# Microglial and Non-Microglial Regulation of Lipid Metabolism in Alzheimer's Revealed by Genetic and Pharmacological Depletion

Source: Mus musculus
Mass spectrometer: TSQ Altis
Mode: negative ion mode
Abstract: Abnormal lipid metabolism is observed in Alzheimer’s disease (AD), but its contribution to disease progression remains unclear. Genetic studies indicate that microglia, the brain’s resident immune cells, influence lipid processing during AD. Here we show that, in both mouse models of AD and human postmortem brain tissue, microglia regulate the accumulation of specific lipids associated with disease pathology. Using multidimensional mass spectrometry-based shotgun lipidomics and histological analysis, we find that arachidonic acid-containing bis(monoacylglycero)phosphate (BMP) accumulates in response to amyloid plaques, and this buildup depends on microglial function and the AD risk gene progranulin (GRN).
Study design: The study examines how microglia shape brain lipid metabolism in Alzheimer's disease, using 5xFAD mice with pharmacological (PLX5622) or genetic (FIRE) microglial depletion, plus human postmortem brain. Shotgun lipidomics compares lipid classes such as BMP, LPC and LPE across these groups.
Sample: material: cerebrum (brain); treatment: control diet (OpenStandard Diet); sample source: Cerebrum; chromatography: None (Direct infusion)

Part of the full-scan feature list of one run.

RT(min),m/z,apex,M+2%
0.33,604.6,1.0e5,-
0.33,725.0,1.0e5,-
0.33,641.9,1.0e5,-
0.33,707.0,9.1e4,-
0.33,715.9,8.2e4,-
0.33,918.4,7.8e4,-
0.33,954.6,7.4e4,-
0.33,949.6,7.0e4,-
0.33,896.1,6.9e4,-
0.33,734.1,6.8e4,-
0.33,974.2,6.4e4,-
0.33,969.6,5.8e4,-
0.33,982.5,5.3e4,-
0.33,940.4,5.0e4,-
0.34,538.8,3.0e5,-
0.34,522.8,2.1e5,-
0.34,584.7,1.7e5,-
0.34,530.6,1.7e5,-
0.34,612.6,1.2e5,-
0.34,711.1,1.1e5,-
0.34,583.8,1.1e5,-
0.34,582.2,8.9e4,-
0.34,879.4,8.8e4,-
0.34,801.9,8.7e4,-
0.34,624.3,8.2e4,-
0.34,872.9,7.4e4,-
0.34,640.0,7.3e4,-
0.34,976.2,6.9e4,-
0.34,925.7,6.5e4,-
0.34,996.4,5.6e4,-
0.35,521.0,2.1e5,-
0.35,509.5,2.1e5,-
0.35,579.2,1.7e5,-
0.35,692.0,1.7e5,-
0.35,645.5,1.5e5,-
0.35,616.6,1.0e5,-
0.35,606.6,9.1e4,-
0.35,942.8,8.3e4,-
0.35,641.1,8.0e4,-
0.35,941.3,7.6e4,-
